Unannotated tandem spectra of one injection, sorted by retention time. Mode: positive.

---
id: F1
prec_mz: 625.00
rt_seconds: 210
mz: [84.960,108.081,112.112,151.124,167.118,201.048,249.197,279.095,287.111,289.163,303.142,319.174,392.185,394.231,395.235,407.190,433.204,506.332]
intensity: [143,125,754,150,122,130,503,139,258,134,170,144,257,999,182,199,319,148]

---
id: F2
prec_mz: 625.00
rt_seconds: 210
mz: [84.960,95.086,109.075,112.112,151.123,167.118,249.197,279.094,287.111,289.162,303.142,319.173,392.185,394.232,395.235,407.189,433.205,506.330]
intensity: [143,129,149,713,149,124,520,129,233,155,152,144,262,999,179,182,301,160]

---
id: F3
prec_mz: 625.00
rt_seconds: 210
mz: [84.960,95.086,109.076,112.112,151.123,167.117,249.197,279.095,287.111,289.162,303.142,319.173,392.186,394.231,395.234,407.190,433.205,506.332]
intensity: [164,187,165,696,131,133,555,147,265,169,153,174,330,999,184,246,379,180]

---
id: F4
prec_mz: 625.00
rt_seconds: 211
mz: [84.960,95.086,109.076,112.113,249.197,279.095,287.111,289.162,303.142,319.173,376.234,392.186,394.232,395.235,407.189,433.205,506.330,539.175]
intensity: [183,258,200,794,638,181,336,226,177,213,203,390,999,192,322,473,206,187]

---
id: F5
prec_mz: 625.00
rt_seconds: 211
mz: [84.960,95.086,109.076,112.112,167.118,249.196,279.094,287.111,289.162,303.143,319.173,376.234,392.185,394.231,407.190,433.205,506.331,539.175]
intensity: [244,279,236,922,213,703,210,383,244,209,303,287,535,999,423,523,270,335]

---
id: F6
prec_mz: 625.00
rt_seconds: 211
mz: [84.960,95.086,112.112,167.119,201.047,249.197,279.093,287.110,289.163,303.142,319.173,376.233,392.186,394.231,407.190,433.204,506.331,539.175]
intensity: [261,240,887,240,247,780,226,444,294,225,363,284,565,999,521,537,294,436]

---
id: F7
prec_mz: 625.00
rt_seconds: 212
mz: [84.081,84.960,91.055,112.112,167.118,249.197,279.095,287.111,289.162,303.142,319.173,392.185,394.231,407.189,409.185,433.204,506.331,539.175]
intensity: [206,246,219,822,238,772,209,495,257,273,320,560,999,570,208,461,324,304]

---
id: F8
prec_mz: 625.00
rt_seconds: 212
mz: [84.081,84.960,91.055,112.112,167.119,201.048,249.197,279.095,287.111,289.162,303.143,319.173,392.186,394.231,396.204,407.191,433.205,506.332]
intensity: [209,265,219,807,260,192,827,229,585,295,306,314,586,999,231,649,537,354]

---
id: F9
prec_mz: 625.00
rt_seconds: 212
mz: [84.082,84.960,91.055,112.112,167.118,201.048,249.197,287.111,289.161,303.142,319.173,392.186,393.202,394.230,396.203,407.189,433.204,506.331]
intensity: [244,283,260,822,300,223,941,807,425,401,310,818,282,999,241,751,706,366]

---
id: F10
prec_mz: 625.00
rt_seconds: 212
mz: [84.081,84.960,112.113,167.119,249.196,279.095,287.111,289.163,303.142,319.174,392.187,393.203,394.231,396.200,407.190,409.186,433.205,506.331]
intensity: [199,235,757,295,980,225,767,513,397,338,999,417,918,201,749,203,707,333]

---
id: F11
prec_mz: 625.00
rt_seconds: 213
mz: [84.960,91.055,112.113,131.074,167.118,249.197,287.111,289.163,303.141,319.174,392.188,393.205,394.231,395.235,407.189,409.186,433.205,506.332]
intensity: [185,168,506,182,258,954,567,432,281,274,999,435,901,158,656,184,598,275]

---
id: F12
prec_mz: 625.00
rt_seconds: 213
mz: [112.112,131.074,151.123,167.118,249.197,250.199,287.110,289.162,303.142,319.172,392.188,393.206,394.230,395.233,407.190,409.184,433.205,506.331]
intensity: [417,154,166,280,925,151,391,296,161,191,818,529,999,195,620,199,432,264]

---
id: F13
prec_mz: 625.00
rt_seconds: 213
mz: [91.055,112.112,131.074,167.118,249.197,250.200,287.111,289.162,319.172,392.187,393.208,394.230,395.233,396.203,407.189,409.185,433.204,506.331]
intensity: [117,300,124,214,708,124,262,149,113,478,574,999,195,122,475,165,240,206]

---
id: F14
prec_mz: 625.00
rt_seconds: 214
mz: [84.082,91.054,112.112,131.074,167.118,226.076,249.197,250.200,287.111,392.185,393.209,394.230,395.234,396.203,407.189,409.185,433.205,506.332]
intensity: [99,114,298,141,178,135,599,101,181,274,756,999,187,129,481,198,138,207]

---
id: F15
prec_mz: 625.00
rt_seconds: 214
mz: [84.082,84.960,91.054,112.112,131.073,167.118,226.075,249.197,287.111,392.182,393.210,394.229,395.232,396.202,407.189,409.185,506.332,567.209]
intensity: [105,78,102,253,78,128,155,436,137,147,999,817,144,152,477,156,192,95]

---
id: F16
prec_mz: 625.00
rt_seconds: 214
mz: [84.082,91.054,112.112,144.103,167.118,226.076,249.197,287.111,392.176,393.210,394.227,395.229,396.203,407.190,408.194,409.186,506.332,567.208]
intensity: [85,81,171,57,80,135,242,64,57,999,514,91,143,413,70,100,158,66]

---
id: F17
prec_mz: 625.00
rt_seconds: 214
mz: [84.081,91.055,112.112,144.102,167.118,210.107,226.076,249.197,392.254,393.210,394.223,395.227,396.204,407.190,408.193,409.185,506.332]
intensity: [61,55,117,40,46,46,118,142,41,999,335,54,107,351,59,67,117]

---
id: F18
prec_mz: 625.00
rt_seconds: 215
mz: [112.113,226.076,249.197,392.255,393.210,394.221,395.224,396.203,407.190,408.193,409.185,506.331]
intensity: [87,95,94,55,999,276,42,67,298,50,60,88]

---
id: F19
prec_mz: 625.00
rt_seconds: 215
mz: [112.112,226.076,249.197,392.254,393.210,394.219,407.189,409.184,506.331]
intensity: [62,87,75,50,999,246,216,47,71]

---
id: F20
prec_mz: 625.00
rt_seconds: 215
mz: [112.112,226.076,249.197,393.210,394.219,395.222,407.189,409.184,506.331]
intensity: [53,78,53,999,254,41,164,45,73]

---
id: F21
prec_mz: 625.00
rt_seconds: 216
mz: [112.112,226.076,249.197,393.210,394.221,395.223,407.190,409.185,506.332]
intensity: [44,74,46,999,273,45,125,45,81]

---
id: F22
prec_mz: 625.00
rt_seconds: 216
mz: [112.113,226.076,393.210,394.221,395.223,407.189,409.183,506.332]
intensity: [44,71,999,284,42,99,44,102]

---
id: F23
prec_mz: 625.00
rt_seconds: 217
mz: [226.076,249.197,393.210,394.217,407.189,409.184,413.197,506.332]
intensity: [128,109,999,210,67,47,44,91]

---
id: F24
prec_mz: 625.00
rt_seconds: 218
mz: [226.075,249.197,393.210,394.217,407.189,409.183,413.196,506.330]
intensity: [142,105,999,224,67,48,49,79]

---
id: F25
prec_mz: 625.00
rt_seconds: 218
mz: [226.076,249.197,393.210,394.216,407.190,409.184,413.196,506.331]
intensity: [138,84,999,183,94,62,49,66]

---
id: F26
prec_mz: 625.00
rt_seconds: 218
mz: [133.086,226.075,249.197,393.210,394.218,407.189,409.183]
intensity: [43,81,41,999,197,107,65]

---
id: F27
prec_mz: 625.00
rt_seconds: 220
mz: [84.960,107.050,112.112,149.024,166.055,201.047,210.044,212.060,216.061,279.095,289.163,303.142,362.242,393.210,394.214,407.190,409.185,506.331]
intensity: [56,70,168,45,86,43,47,43,68,61,100,61,138,999,171,50,48,105]

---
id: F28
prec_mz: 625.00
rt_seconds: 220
mz: [83.086,84.960,91.055,107.050,112.113,149.024,166.054,201.048,210.044,212.060,216.061,279.096,289.163,303.142,362.242,393.210,394.216,506.332]
intensity: [109,184,113,251,519,115,254,143,146,126,224,145,289,196,259,999,181,334]

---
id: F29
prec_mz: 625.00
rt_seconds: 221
mz: [84.960,91.054,107.050,112.112,149.024,166.055,201.047,210.045,212.060,216.061,279.094,289.163,303.142,347.168,362.242,393.208,477.232,506.331]
intensity: [322,225,554,999,248,503,260,295,256,420,269,632,398,277,326,787,275,754]

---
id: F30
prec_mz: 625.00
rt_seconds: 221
mz: [84.960,91.054,107.050,112.113,149.025,166.054,201.048,210.044,212.060,216.062,273.131,279.095,289.163,303.142,347.169,393.207,477.232,506.331]
intensity: [279,226,402,999,242,448,265,246,214,350,240,303,671,343,259,401,313,728]

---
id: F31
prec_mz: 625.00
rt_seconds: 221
mz: [84.960,91.054,107.050,112.112,149.025,166.055,201.048,216.061,273.132,279.096,289.163,301.127,303.143,347.167,393.205,477.231,493.301,506.331]
intensity: [310,262,286,999,286,305,273,285,363,293,939,225,315,268,294,380,263,967]

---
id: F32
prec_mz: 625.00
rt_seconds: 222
mz: [84.960,91.054,112.112,149.024,201.048,273.131,279.094,289.163,301.126,303.141,347.168,388.233,393.204,436.216,477.232,493.300,506.331,507.334]
intensity: [189,153,638,200,165,223,204,775,206,189,202,163,186,149,312,216,999,262]

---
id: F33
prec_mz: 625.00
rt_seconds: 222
mz: [84.081,84.960,112.112,149.025,201.048,273.132,279.094,289.163,301.127,303.141,347.169,388.232,393.205,436.217,477.231,493.300,506.331,507.334]
intensity: [106,122,419,136,104,121,102,577,151,125,143,103,103,130,220,141,999,254]

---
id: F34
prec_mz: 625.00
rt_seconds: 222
mz: [84.082,84.960,112.112,149.024,163.123,201.047,279.094,289.162,301.126,303.142,347.168,388.233,436.216,477.231,493.301,506.332,507.334,583.293]
intensity: [119,104,388,125,79,91,91,463,129,137,142,110,120,238,104,999,236,76]

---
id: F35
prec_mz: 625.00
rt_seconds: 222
mz: [84.081,84.960,112.112,149.024,163.123,279.094,289.163,290.222,301.127,303.141,347.168,388.234,436.216,477.231,481.261,506.332,507.334,583.201]
intensity: [133,127,485,136,150,109,423,113,106,196,220,115,168,314,109,999,239,145]

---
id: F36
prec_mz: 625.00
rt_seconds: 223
mz: [84.082,84.960,112.112,149.024,163.123,201.047,289.162,290.223,303.142,319.174,347.169,388.233,436.216,477.231,481.261,506.331,507.334,583.201]
intensity: [215,169,727,187,297,165,439,248,291,180,357,165,228,458,173,999,232,250]

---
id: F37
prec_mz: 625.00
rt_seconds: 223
mz: [84.081,84.960,112.112,149.024,163.123,249.197,289.162,290.223,303.141,319.174,347.168,388.233,436.216,451.215,477.230,493.300,506.331,583.203]
intensity: [290,199,999,229,419,197,455,339,332,304,468,193,334,192,606,190,806,203]

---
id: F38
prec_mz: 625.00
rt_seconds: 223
mz: [84.081,84.960,112.112,149.024,163.123,208.141,249.198,289.163,290.223,303.142,319.173,347.169,388.232,436.216,451.214,477.231,493.300,506.330]
intensity: [280,212,999,221,412,190,269,475,315,226,384,449,199,353,243,671,218,541]

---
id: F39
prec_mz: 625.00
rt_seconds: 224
mz: [84.082,84.960,112.112,123.089,149.024,163.123,249.197,279.096,289.162,290.223,319.173,347.168,388.233,436.216,451.215,477.231,493.300,506.331]
intensity: [277,200,999,165,192,250,293,187,451,229,407,391,166,321,260,600,220,490]

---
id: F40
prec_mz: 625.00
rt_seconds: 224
mz: [70.065,84.082,84.960,112.112,144.102,249.197,279.094,289.162,319.174,347.169,361.148,363.198,388.232,436.216,451.216,477.231,493.299,506.331]
intensity: [182,311,202,999,173,358,166,490,493,439,180,172,182,367,310,578,203,733]

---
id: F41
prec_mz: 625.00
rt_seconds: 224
mz: [70.066,84.081,84.960,112.086,112.112,144.102,249.196,279.095,289.162,319.173,347.168,363.199,388.233,436.215,451.216,477.231,506.331,507.334]
intensity: [189,303,199,172,899,216,364,173,367,460,461,234,216,353,371,562,999,237]

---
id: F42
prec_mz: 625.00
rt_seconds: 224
mz: [84.081,84.960,112.112,144.102,246.149,249.197,288.146,289.162,319.174,347.168,363.199,388.234,436.215,451.215,477.231,506.331,507.334,611.233]
intensity: [381,181,790,235,186,350,185,256,398,451,208,310,345,357,558,999,240,179]

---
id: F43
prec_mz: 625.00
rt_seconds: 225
mz: [84.081,84.960,112.112,144.102,149.024,246.148,249.196,288.146,319.174,347.168,363.199,388.233,436.215,451.215,477.230,506.331,507.333,611.234]
intensity: [543,227,980,406,249,241,431,298,487,647,300,525,411,490,762,999,249,267]

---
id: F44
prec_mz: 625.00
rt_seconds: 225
mz: [84.081,84.960,112.112,144.102,149.024,213.045,249.196,288.145,319.173,347.168,363.199,388.233,436.215,451.215,477.230,478.236,506.330,611.233]
intensity: [624,215,999,451,254,220,464,287,558,653,328,558,408,529,840,181,646,199]

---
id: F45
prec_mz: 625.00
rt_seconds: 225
mz: [84.081,112.112,123.090,144.102,149.024,213.044,249.197,279.095,288.146,319.173,347.168,363.199,388.233,436.215,451.214,477.231,478.235,506.330]
intensity: [539,999,197,375,241,210,456,215,264,653,573,288,428,424,573,937,211,327]

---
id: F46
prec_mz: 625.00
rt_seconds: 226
mz: [84.081,84.960,112.112,144.102,201.048,215.026,249.197,288.146,319.174,333.188,347.168,363.198,388.233,436.215,437.228,451.216,477.231,478.236]
intensity: [451,184,922,269,194,189,477,202,879,210,491,277,286,534,226,602,999,194]

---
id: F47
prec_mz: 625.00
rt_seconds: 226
mz: [84.081,84.960,112.112,123.090,144.102,215.027,249.196,279.095,319.174,333.188,347.169,362.242,363.199,388.233,436.216,437.230,451.215,477.231]
intensity: [386,209,916,188,225,218,478,186,999,248,487,204,304,241,927,387,699,932]

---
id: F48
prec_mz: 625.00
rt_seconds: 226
mz: [84.081,84.960,112.112,144.102,149.024,215.026,249.197,319.173,333.188,347.168,362.241,363.199,388.232,436.215,437.231,451.215,452.217,477.230]
intensity: [325,173,742,202,151,222,443,731,304,404,246,274,189,999,584,676,154,595]

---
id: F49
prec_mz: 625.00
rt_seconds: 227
mz: [84.081,84.960,112.112,144.101,201.048,249.196,279.095,319.172,333.189,347.168,362.241,363.199,388.232,436.215,437.233,438.237,451.215,477.230]
intensity: [329,175,726,214,199,420,209,418,342,462,370,302,186,999,999,191,764,349]

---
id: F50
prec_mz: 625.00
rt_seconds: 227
mz: [84.081,84.960,112.112,144.102,249.196,279.095,319.173,333.190,347.168,362.242,363.200,388.234,436.215,437.235,438.238,451.215,452.217,477.231]
intensity: [217,107,392,133,228,119,135,213,290,247,185,105,381,999,199,539,104,107]

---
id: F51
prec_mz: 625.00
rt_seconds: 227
mz: [84.081,84.960,112.113,123.089,144.102,201.047,249.197,279.095,333.189,347.169,362.241,363.199,388.233,436.215,437.236,438.239,451.215,452.218]
intensity: [145,60,225,61,91,61,132,69,112,179,157,110,57,114,999,188,405,73]

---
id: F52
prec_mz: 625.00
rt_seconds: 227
mz: [84.081,112.112,133.086,144.102,249.197,333.189,347.168,362.241,363.199,437.236,438.239,451.216,452.219,453.212,493.299]
intensity: [85,132,42,54,79,69,109,97,59,999,192,334,61,51,42]

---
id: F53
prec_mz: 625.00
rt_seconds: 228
mz: [84.081,112.112,133.086,249.197,333.188,347.168,362.241,437.236,438.239,451.215,452.219,453.211]
intensity: [52,94,41,66,52,73,71,999,191,260,50,50]

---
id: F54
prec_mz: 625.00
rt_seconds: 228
mz: [112.112,133.086,249.196,333.189,347.168,362.242,437.236,438.240,451.216,453.211]
intensity: [68,41,63,50,66,55,999,187,202,49]

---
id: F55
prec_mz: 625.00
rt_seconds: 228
mz: [112.112,249.197,333.189,347.168,362.241,437.236,438.240,451.215,453.210]
intensity: [53,78,54,56,57,999,191,148,47]

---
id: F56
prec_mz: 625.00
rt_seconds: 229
mz: [112.112,133.086,249.197,333.189,347.168,362.242,437.236,438.240,451.216,453.210]
intensity: [51,40,95,59,41,63,999,192,117,46]

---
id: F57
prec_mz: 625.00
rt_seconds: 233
mz: [84.081,84.960,112.112,149.023,249.197,347.168,392.172,437.236,438.239,451.215,453.211,507.316,521.259,526.301]
intensity: [55,48,165,42,87,98,76,999,188,79,47,70,41,43]

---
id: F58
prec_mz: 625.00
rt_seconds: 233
mz: [84.081,84.960,91.055,112.112,126.055,149.024,201.048,249.197,259.152,279.095,347.168,392.172,437.236,438.240,507.315,521.259,526.299,619.416]
intensity: [189,133,115,490,118,138,121,214,127,112,326,230,999,197,228,159,151,131]

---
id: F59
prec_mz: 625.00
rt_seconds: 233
mz: [84.082,84.960,112.113,126.056,144.102,149.024,201.047,249.196,259.152,279.094,347.168,376.233,392.172,437.236,507.315,521.258,526.301,619.415]
intensity: [382,264,999,260,231,273,252,465,273,234,505,289,489,715,572,374,325,245]

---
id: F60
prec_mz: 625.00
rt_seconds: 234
mz: [84.081,84.960,112.112,126.055,149.024,170.117,208.134,249.197,259.152,347.168,374.161,376.232,392.171,437.235,507.315,521.257,526.301,619.416]
intensity: [330,259,999,276,264,258,249,496,298,366,254,251,573,290,575,480,368,264]

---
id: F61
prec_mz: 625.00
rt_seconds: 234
mz: [84.081,84.960,112.112,126.055,149.024,167.119,208.134,249.197,259.152,315.087,347.168,374.161,392.172,507.316,508.302,521.258,526.302,619.417]
intensity: [321,258,999,298,341,301,251,596,338,314,247,261,620,604,307,581,401,303]

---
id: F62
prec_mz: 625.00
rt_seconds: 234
mz: [84.081,112.113,126.056,149.024,167.118,201.048,208.134,249.197,259.153,315.087,374.162,392.171,447.185,507.315,508.300,521.258,526.301,619.415]
intensity: [275,999,310,358,428,258,283,939,339,341,315,720,262,733,333,686,418,325]

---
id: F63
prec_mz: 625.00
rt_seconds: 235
mz: [112.112,126.056,149.024,167.118,208.134,249.197,259.152,315.087,374.161,392.172,395.215,447.186,480.246,507.316,508.308,521.258,526.302,619.416]
intensity: [819,272,311,489,256,999,269,258,298,639,225,242,256,796,313,624,367,296]

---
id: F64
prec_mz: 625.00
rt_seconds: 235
mz: [112.112,126.055,149.024,167.118,170.118,208.134,249.197,259.152,374.161,392.172,395.216,447.185,480.244,507.316,508.310,521.257,526.302,619.416]
intensity: [710,284,273,468,221,245,999,272,296,619,266,213,285,956,368,587,360,285]

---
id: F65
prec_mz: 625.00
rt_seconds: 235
mz: [112.112,126.055,149.024,167.118,170.118,208.134,249.197,259.152,374.160,392.171,395.216,447.183,480.244,507.316,508.309,521.258,526.302,619.416]
intensity: [557,246,209,335,173,226,714,237,244,521,226,180,254,999,361,541,295,250]

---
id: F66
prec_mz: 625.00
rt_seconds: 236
mz: [112.112,126.055,149.024,167.118,208.134,249.197,253.228,259.152,374.161,392.172,395.216,447.185,480.246,507.316,508.309,521.258,526.302,619.416]
intensity: [612,244,223,246,226,512,193,234,263,561,280,214,304,999,341,561,320,266]

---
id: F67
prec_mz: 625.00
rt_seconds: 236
mz: [112.113,126.055,149.024,208.134,249.196,253.228,259.153,347.168,374.160,392.171,395.215,447.184,480.243,507.315,508.306,521.257,526.302,619.415]
intensity: [703,279,238,239,333,225,260,215,283,618,524,322,343,999,407,599,368,342]

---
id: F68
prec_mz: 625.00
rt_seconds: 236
mz: [112.112,126.055,149.023,208.134,259.153,347.168,347.233,374.161,392.172,395.216,447.184,480.245,495.241,507.315,508.310,521.258,526.301,619.415]
intensity: [811,298,280,285,284,320,307,310,698,752,620,425,283,999,348,746,446,544]

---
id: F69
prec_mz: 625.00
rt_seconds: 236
mz: [112.112,248.129,259.152,265.156,347.167,347.233,374.161,391.193,392.173,395.216,447.184,480.243,495.242,507.316,508.306,521.258,526.301,619.415]
intensity: [909,379,300,358,356,504,302,328,644,814,851,437,334,999,492,874,520,711]

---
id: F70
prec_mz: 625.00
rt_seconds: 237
mz: [112.112,170.117,248.128,265.155,333.189,347.167,347.233,391.193,392.172,395.215,447.183,480.243,495.242,507.315,508.304,521.258,526.301,619.415]
intensity: [849,361,389,350,382,392,536,326,563,628,764,435,379,999,502,987,556,729]

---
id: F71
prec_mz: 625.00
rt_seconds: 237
mz: [109.101,112.112,170.118,253.228,333.189,347.168,347.233,391.193,392.172,395.216,447.183,480.242,495.240,507.315,508.303,521.257,526.301,619.415]
intensity: [334,706,450,330,526,353,363,316,343,381,425,339,377,856,460,999,584,543]

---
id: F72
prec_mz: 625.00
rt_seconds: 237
mz: [109.101,112.112,170.117,253.228,270.206,333.189,347.168,391.194,392.174,395.215,480.242,490.280,495.241,507.315,508.303,521.257,526.302,619.415]
intensity: [356,666,466,487,281,671,345,316,288,270,284,278,367,884,452,999,585,420]

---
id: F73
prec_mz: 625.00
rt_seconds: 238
mz: [109.101,112.112,154.123,170.118,208.133,253.228,270.207,333.189,347.168,391.194,480.241,490.280,495.240,507.315,508.305,521.257,526.301,619.416]
intensity: [250,601,263,341,213,556,214,727,327,326,328,282,391,999,477,808,572,389]

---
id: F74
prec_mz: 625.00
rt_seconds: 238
mz: [112.112,154.123,170.118,208.133,253.227,333.189,347.168,391.194,405.174,407.225,480.241,490.279,495.241,507.316,508.305,521.257,526.301,619.415]
intensity: [524,180,184,171,395,714,342,306,184,190,431,243,371,999,453,519,545,412]

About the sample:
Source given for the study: cover crops
Method: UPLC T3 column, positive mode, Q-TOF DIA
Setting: hydroponic
Material: root exudate
Study: CoverCrop RootExudates LCMS/MS DIA
Keywords: cover crops, root exudates
